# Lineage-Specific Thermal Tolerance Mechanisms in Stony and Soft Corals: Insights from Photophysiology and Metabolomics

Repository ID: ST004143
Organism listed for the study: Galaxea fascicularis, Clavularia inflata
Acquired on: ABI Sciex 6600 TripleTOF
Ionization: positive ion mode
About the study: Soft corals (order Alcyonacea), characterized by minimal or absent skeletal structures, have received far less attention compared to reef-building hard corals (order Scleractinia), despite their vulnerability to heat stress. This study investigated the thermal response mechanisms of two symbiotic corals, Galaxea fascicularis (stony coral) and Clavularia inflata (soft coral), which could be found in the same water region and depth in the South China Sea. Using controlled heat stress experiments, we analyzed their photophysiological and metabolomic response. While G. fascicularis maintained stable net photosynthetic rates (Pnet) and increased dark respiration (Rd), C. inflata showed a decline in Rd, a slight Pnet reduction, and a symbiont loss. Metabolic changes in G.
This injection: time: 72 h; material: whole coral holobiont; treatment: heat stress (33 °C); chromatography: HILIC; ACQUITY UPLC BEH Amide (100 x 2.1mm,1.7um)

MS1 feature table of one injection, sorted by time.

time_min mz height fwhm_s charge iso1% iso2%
2.75 670.561 6.3e6 14 1 45 12
2.75 115.958 5.5e6 20 - - -
2.75 158.981 3.3e6 28 - - -
2.75 117.955 2.1e6 28 - - -
2.75 638.500 1.9e6 6 - - -
2.75 502.390 1.8e6 3 - - -
2.75 704.485 1.6e6 4 - - -
2.75 285.242 1.5e6 3 - - -
2.75 154.980 1.2e6 17 - - -
2.76 572.335 3.4e6 4 - - -
2.76 137.059 2.7e6 4 - - -
2.76 454.389 2.4e6 4 - - -
2.76 107.049 1.7e6 6 - - -
2.76 631.436 1.6e6 11 - - -
2.76 275.055 1.3e6 3 - - -
2.76 213.113 1.2e6 23 - - -
2.76 361.246 9.9e5 15 - - -
2.76 121.076 9.8e5 17 - - -
2.76 250.015 8.4e5 3 - - -
2.76 250.907 8.3e5 15 - - -
2.77 156.984 9.1e6 28 - - -
2.77 448.343 8.0e6 6 1 29 -
2.77 676.491 5.1e6 6 1 39 -
2.77 550.351 4.9e6 4 1 29 -
2.77 234.041 4.2e6 5 - - -
2.77 459.311 1.3e6 3 - - -
2.77 570.319 1.2e6 3 - - -
2.77 480.406 1.2e6 3 - - -
2.77 139.098 1.2e6 13 - - -
2.77 166.098 9.5e5 16 - - -
2.78 472.343 8.7e6 3 1 33 -
2.78 548.335 5.7e6 4 1 31 -
2.78 476.374 5.3e6 3 - - -
2.78 622.409 2.5e6 9 1 27 -
2.78 151.098 9.3e5 17 - - -
2.78 1008.587 8.0e5 3 - - -
2.79 519.314 1.1e7 3 1 33 -
2.79 662.475 1.4e6 5 - - -
2.79 376.248 1.1e6 6 - - -
2.80 126.078 5.6e6 32 - - -
2.80 113.035 4.0e6 7 - - -
2.80 442.389 2.5e6 3 - - -
2.80 820.667 2.0e6 5 1 45 -
2.80 474.359 1.3e6 3 - - -
2.80 144.033 9.0e5 15 - - -
2.80 464.265 8.4e5 6 - - -
2.81 574.326 1.3e7 3 1 29 -
2.81 539.289 5.7e6 3 - - -
2.81 595.246 4.5e6 3 1 34 -
2.81 331.284 3.8e6 3 - - -
2.81 620.295 3.8e6 3 1 47 -
2.81 601.264 3.4e6 3 - - -
2.81 546.319 2.3e6 5 1 32 -
2.81 806.652 1.9e6 6 1 70 -
2.81 557.300 1.8e6 3 - - -
2.81 637.228 1.8e6 3 - - -
2.81 95.086 1.4e6 4 - - -
2.81 298.119 1.0e6 5 - - -
2.81 608.393 9.1e5 11 - - -
2.81 85.029 8.7e5 13 - - -
2.81 81.070 8.7e5 9 - - -
2.82 792.635 8.7e6 5 1 53 18
2.82 226.134 5.6e6 3 - - -
2.82 632.273 1.8e6 3 - - -
2.82 818.650 1.4e6 7 - - -
2.82 480.332 9.8e5 8 - - -
2.82 653.205 9.0e5 3 - - -
2.82 550.411 8.6e5 3 - - -
2.83 194.118 8.4e6 3 - - -
2.83 684.577 7.4e6 7 1 43 10
2.83 446.327 5.5e6 3 1 34 -
2.83 426.358 5.3e6 3 1 30 -
2.83 594.378 3.2e6 5 1 37 -
2.83 778.619 2.8e6 6 1 48 26
2.85 414.358 4.2e6 3 - - -
2.85 665.189 1.9e6 7 1 59 -
2.85 160.061 8.8e5 14 - - -
2.86 424.343 5.6e6 3 1 26 -
2.86 764.604 5.4e6 5 - - -
2.86 636.460 3.3e6 5 1 38 -
2.86 861.669 2.1e6 5 1 54 -
2.86 71.717 1.9e6 5 - - -
2.86 739.591 1.0e6 12 - - -
2.87 656.546 6.6e6 5 1 44 -
2.87 156.150 4.2e6 5 - - -
2.87 580.361 2.5e6 7 1 36 -
2.87 163.123 1.5e6 4 - - -
2.87 279.243 1.5e6 3 - - -
2.87 799.669 1.3e6 7 1 56 -
2.87 116.071 1.2e6 11 - - -
2.87 127.073 1.2e6 18 - - -
2.87 307.063 9.0e5 11 - - -
2.87 845.608 8.4e5 7 - - -
2.87 161.014 8.1e5 15 - - -
2.88 813.684 9.8e6 7 1 48 -
2.88 811.669 5.0e6 6 1 54 -
2.88 646.191 2.7e6 4 1 47 -
2.88 750.587 1.6e6 11 1 62 -
2.88 649.213 1.4e6 5 1 43 -
2.88 214.109 1.1e6 17 - - -
2.88 434.248 1.1e6 4 - - -
2.88 871.627 1.1e6 5 - - -
2.88 478.353 1.0e6 4 - - -
2.88 622.445 8.6e5 3 - - -
2.89 138.043 1.0e7 5 - - -
2.89 71.718 7.6e6 3 - - -
2.89 172.133 6.0e6 3 - - -
2.89 159.028 5.9e6 4 - - -
2.89 785.654 4.7e6 7 1 50 -
2.89 71.605 3.1e6 3 - - -
2.89 660.448 3.0e6 3 1 43 -
2.89 648.211 2.1e6 7 - - -
2.89 643.441 1.7e6 5 - - -
2.89 236.019 1.6e6 4 - - -
2.89 398.327 1.6e6 3 - - -
2.89 71.829 1.5e6 3 - - -
2.89 73.076 1.2e6 21 - - -
2.89 207.124 1.2e6 17 - - -
2.89 712.571 1.1e6 15 - - -
2.89 119.035 1.0e6 3 - - -
2.89 178.072 8.3e5 6 - - -
2.90 787.668 3.5e6 9 1 61 -
2.90 560.359 3.0e6 5 - - -
2.90 114.066 2.6e6 6 - - -
2.90 642.531 2.4e6 14 1 58 97
2.90 628.515 1.9e6 4 - - -
2.90 511.256 1.4e6 5 - - -
2.90 757.621 1.2e6 4 1 48 -
2.90 706.592 1.1e6 7 - - -
2.90 574.395 1.1e6 3 - - -
2.90 110.035 1.0e6 4 - - -
2.90 140.082 8.0e5 13 - - -
2.91 122.096 1.1e7 2 1 12 -
2.91 386.327 3.3e6 3 - - -
2.91 531.375 3.0e6 12 1 31 -
2.91 221.096 3.0e6 6 - - -
2.91 642.436 2.2e6 3 - - -
2.91 815.695 1.6e6 8 - - -
2.91 710.557 1.0e6 15 - - -
2.92 759.638 3.2e6 7 1 45 -
2.92 103.054 1.4e6 7 - - -
2.92 103.050 1.0e6 15 - - -
2.92 351.216 8.1e5 9 - - -
2.93 118.065 2.2e6 9 - - -
2.93 551.063 1.0e6 9 - - -
2.93 745.622 9.6e5 4 - - -
2.95 548.395 4.5e6 4 1 38 -
2.95 372.311 4.4e6 3 1 29 -
2.95 356.279 2.3e6 3 - - -
2.95 729.592 1.7e6 6 1 62 -
2.95 789.553 1.4e6 3 1 63 58
2.95 370.295 8.7e5 5 - - -
2.96 731.606 1.1e7 5 1 48 15
2.96 175.079 6.6e6 3 1 17 -
2.96 86.060 5.6e6 9 - - -
2.96 174.124 5.1e6 3 - - -
2.96 482.348 1.6e6 3 - - -
2.96 717.591 1.6e6 5 - - -
2.96 141.139 1.2e6 7 - - -
2.96 517.361 1.1e6 6 - - -
2.96 939.509 9.6e5 5 - - -
2.96 358.296 8.6e5 5 - - -
2.97 546.379 1.2e7 3 1 33 -
2.97 158.118 8.2e6 4 - - -
2.97 761.520 6.3e6 3 1 69 48
2.97 701.559 2.5e6 4 1 46 -
2.97 574.468 2.1e6 3 - - -
2.97 78.175 1.8e6 4 - - -
2.97 553.059 1.6e6 16 - - -
2.97 709.074 1.0e6 13 1 60 -
2.97 725.556 9.1e5 3 - - -
2.98 522.379 6.8e6 4 1 35 -
2.98 301.216 4.3e6 4 1 23 -
2.98 316.199 2.9e6 5 - - -
2.98 319.227 2.5e6 3 - - -
2.98 115.123 2.1e6 6 - - -
2.98 152.983 1.6e6 26 - - -
2.98 553.331 1.4e6 3 - - -
2.98 494.383 1.4e6 3 - - -
2.98 281.190 1.4e6 3 - - -
2.98 241.122 1.3e6 3 - - -
2.98 554.058 1.3e6 9 1 47 -
2.98 269.190 1.2e6 3 - - -
2.98 676.441 1.2e6 3 - - -
2.98 689.559 1.1e6 3 - - -
2.98 188.118 9.5e5 66 - - -
2.98 183.117 8.6e5 3 - - -
2.99 711.070 2.6e6 17 - - -
2.99 368.279 1.7e6 3 - - -
2.99 229.122 1.0e6 7 - - -
3.00 524.409 5.0e6 3 - - -
3.00 520.363 4.1e6 3 - - -
3.00 500.394 3.3e6 3 - - -
3.00 188.093 1.6e6 73 - - -
3.00 115.050 1.1e6 105 - - -
3.00 339.048 8.6e5 12 - - -
3.01 713.067 4.3e6 13 - - -
3.01 715.064 2.7e6 13 1 52 54
3.01 177.044 1.7e6 15 - - -
3.01 198.011 1.6e6 26 - - -
3.01 446.053 9.3e5 9 - - -
3.02 563.423 8.3e6 4 - - -
3.02 604.373 7.1e6 4 1 43 -
3.02 503.344 6.3e6 9 1 36 -
3.02 140.595 5.5e6 3 - - -
3.02 637.368 5.1e6 4 1 36 -
3.02 612.375 2.6e6 4 - - -
3.02 140.845 2.5e6 3 - - -
3.02 347.194 2.1e6 3 - - -
3.02 336.165 1.9e6 4 - - -
3.02 584.356 1.8e6 3 - - -
3.02 597.341 1.2e6 5 - - -
3.02 140.718 1.1e6 3 - - -
3.02 140.843 1.0e6 4 - - -
3.02 872.077 9.3e5 13 - - -
3.02 139.062 9.2e5 81 - - -
3.03 174.124 9.6e6 3 - - -
3.03 561.366 7.1e6 4 - - -
3.03 101.035 2.8e6 39 - - -
3.03 498.379 2.4e6 3 - - -
3.03 366.264 2.1e6 3 - - -
3.03 564.357 1.9e6 5 - - -
3.03 603.363 1.7e6 5 - - -
3.03 340.047 1.7e6 15 - - -
3.03 392.191 1.2e6 4 - - -
3.03 174.995 1.2e6 26 - - -
3.03 87.092 1.2e6 6 - - -
3.03 119.060 1.0e6 6 - - -
3.03 135.092 9.8e5 20 - - -
3.03 308.170 9.1e5 4 - - -
3.04 538.374 1.2e7 3 1 34 -
3.04 474.379 9.9e6 3 1 27 -
3.04 102.128 2.3e6 8 - - -
3.04 552.061 1.7e6 9 - - -
3.04 714.066 1.7e6 16 - - -
3.04 179.041 1.5e6 15 - - -
3.06 494.361 1.3e7 3 1 26 24
3.06 464.337 8.2e6 4 1 28 -
3.06 550.373 2.2e6 5 - - -
3.06 712.068 2.0e6 14 - - -
3.06 939.510 2.0e6 3 - - -
3.06 338.050 1.7e6 17 - - -
3.06 426.321 9.8e5 5 - - -
3.07 516.390 5.0e6 5 1 32 -
3.07 472.363 1.8e6 3 - - -
3.07 874.074 1.1e6 4 - - -
3.08 480.345 9.1e6 3 1 23 -
3.08 299.160 6.1e6 3 - - -
3.08 342.264 4.9e6 3 1 18 -
3.08 188.139 2.5e6 6 - - -
3.08 462.322 1.5e6 5 - - -
3.09 493.237 4.7e6 4 1 28 -
3.09 175.060 3.3e6 3 - - -
3.09 85.029 2.1e6 4 - - -
3.09 504.390 2.0e6 3 - - -
3.09 553.258 1.8e6 5 - - -
3.09 117.055 1.5e6 3 - - -
3.09 625.520 1.1e6 5 - - -
3.10 514.374 1.0e7 3 1 30 -
3.10 294.316 2.9e6 3 - - -
3.10 488.312 2.6e6 3 - - -
3.10 524.276 1.6e6 5 1 40 50
3.10 475.226 1.5e6 3 - - -
3.10 312.326 1.3e6 3 - - -
3.10 554.058 1.2e6 5 - - -
3.10 448.319 9.7e5 3 - - -
3.11 446.348 3.6e6 3 1 30 -
3.11 146.980 2.1e6 27 - - -
3.11 313.180 9.4e5 10 - - -
3.12 299.201 1.1e7 5 1 25 -
3.12 627.535 5.2e6 7 1 43 17
3.12 340.248 5.1e6 3 1 17 -
3.12 512.359 4.5e6 3 1 30 -
3.12 279.174 3.3e6 5 - - -
3.12 251.179 3.2e6 7 - - -
3.12 271.169 1.9e6 12 - - -
3.12 253.195 1.9e6 5 - - -
3.12 553.332 1.8e6 3 - - -
3.12 241.122 1.7e6 6 - - -
3.12 281.190 1.4e6 6 - - -
3.12 269.190 1.4e6 5 - - -
3.12 169.101 1.3e6 9 - - -
3.12 434.247 1.3e6 6 - - -
3.12 317.211 1.2e6 26 - - -
3.12 195.117 1.1e6 5 - - -
3.12 171.117 1.1e6 9 - - -
3.12 225.164 1.1e6 11 - - -
3.12 183.117 1.0e6 13 - - -
3.12 154.980 9.8e5 7 - - -
3.12 217.122 9.7e5 5 - - -
3.12 269.226 9.4e5 11 - - -
3.12 119.086 9.4e5 31 - - -
3.12 157.101 9.0e5 12 - - -
3.12 185.133 8.7e5 9 - - -
3.12 255.137 8.5e5 17 - - -
3.12 607.437 8.5e5 4 - - -
3.12 130.050 8.4e5 3 - - -
3.13 800.604 1.1e7 3 1 52 15
3.13 510.342 8.4e6 3 1 31 -
3.13 452.314 7.1e6 3 1 28 -
3.13 115.958 5.4e6 6 - - -
3.13 144.982 4.6e6 28 - - -
3.13 797.625 3.1e6 3 - - -
3.13 129.066 2.6e6 44 - - -
3.13 760.584 2.1e6 5 - - -
3.13 758.569 1.9e6 3 1 61 -
3.13 768.591 1.9e6 3 - - -
3.13 872.604 1.8e6 5 1 76 -
3.13 442.353 1.6e6 5 - - -
3.13 204.087 1.6e6 16 - - -
3.13 488.358 1.6e6 3 - - -
3.13 654.568 1.6e6 5 1 50 -
3.13 782.609 1.4e6 3 - - -
3.13 786.599 1.4e6 3 - - -
3.13 640.552 1.3e6 5 - - -
3.13 668.583 1.2e6 8 1 54 -
3.13 84.045 1.2e6 47 - - -
3.13 626.537 1.2e6 3 - - -
3.13 682.598 1.1e6 7 - - -
3.13 422.236 1.0e6 11 - - -
3.13 333.242 8.5e5 12 - - -
3.13 638.535 8.3e5 3 - - -
3.13 676.442 8.1e5 12 - - -
3.14 546.355 3.8e6 4 1 23 -
3.14 143.004 1.7e6 9 - - -
3.14 582.319 1.0e6 3 - - -
3.14 250.907 9.2e5 4 - - -
3.15 576.354 8.8e6 5 1 38 -
3.15 444.369 3.0e6 6 1 25 -
3.15 438.298 1.8e6 3 - - -
3.15 440.337 1.1e6 4 - - -
3.17 610.432 5.4e6 3 1 41 -
3.17 542.324 3.3e6 4 1 38 -
3.17 156.150 2.1e6 12 - - -
3.17 419.254 1.9e6 5 - - -
3.17 438.321 1.7e6 5 1 30 -
3.17 430.353 1.6e6 5 - - -
3.17 275.074 1.5e6 20 - - -
3.17 538.424 1.4e6 3 - - -
3.17 177.114 1.4e6 50 - - -
3.17 200.093 1.4e6 46 - - -
3.17 91.054 1.0e6 13 - - -
3.17 180.113 9.6e5 46 - - -
3.18 524.407 2.9e6 4 - - -
3.18 462.343 2.7e6 3 - - -
3.18 299.160 2.4e6 5 - - -
3.18 406.259 2.1e6 5 - - -
3.18 480.332 1.9e6 4 - - -
3.18 113.071 1.7e6 50 - - -
3.18 194.081 1.6e6 40 - - -
3.18 657.533 1.6e6 3 1 42 -
3.18 532.509 1.5e6 3 - - -
3.18 127.073 1.3e6 49 - - -
3.18 294.134 1.2e6 4 - - -
3.18 186.103 9.0e5 50 - - -
3.18 603.535 8.4e5 7 - - -
3.18 178.098 8.1e5 48 - - -
3.19 166.072 1.8e6 7 - - -
3.19 592.349 1.2e6 5 - - -
3.20 643.518 1.2e7 4 1 38 10
3.20 104.107 8.5e6 10 1 7 -
3.20 518.323 5.3e6 3 1 32 -
3.20 532.375 4.5e6 3 1 21 -
3.20 625.507 3.0e6 3 1 31 -
3.20 592.383 2.3e6 3 - - -
3.20 500.483 2.2e6 4 1 45 -
3.20 570.340 2.1e6 4 - - -
3.20 216.124 1.6e6 5 - - -
3.20 516.309 1.6e6 4 - - -
3.20 665.500 1.3e6 3 - - -
3.20 554.286 1.1e6 6 - - -
3.20 693.309 8.0e5 8 - - -
3.20 570.264 8.0e5 3 - - -
3.21 428.337 1.0e7 3 1 26 -
3.21 522.392 7.4e6 3 1 29 -
3.21 526.293 1.7e6 3 - - -
3.21 478.332 1.5e6 3 - - -
3.21 174.078 1.4e6 103 - - -
3.21 504.478 1.3e6 3 - - -
3.21 81.045 1.2e6 67 - - -
3.21 178.109 1.2e6 46 - - -
3.21 610.360 1.1e6 5 - - -
3.21 478.365 8.7e5 3 - - -
3.22 180.102 8.4e6 3 - - -
3.22 416.337 6.7e6 5 1 27 -
3.22 494.325 3.0e6 5 1 28 -
3.22 126.066 2.9e6 12 - - -
3.22 198.124 2.7e6 5 - - -
3.22 175.079 1.8e6 3 - - -
3.22 508.377 1.2e6 4 - - -
3.22 695.325 1.2e6 10 - - -
3.22 361.274 1.1e6 3 - - -
3.22 201.114 1.1e6 48 - - -
3.22 177.088 8.9e5 47 - - -
3.22 176.082 8.4e5 89 - - -
3.22 396.275 8.2e5 7 - - -
3.23 489.344 1.1e7 3 1 30 -
3.23 582.401 7.7e6 4 1 36 -
3.23 206.102 6.6e6 5 1 9 -
3.23 628.442 4.7e6 3 1 37 -
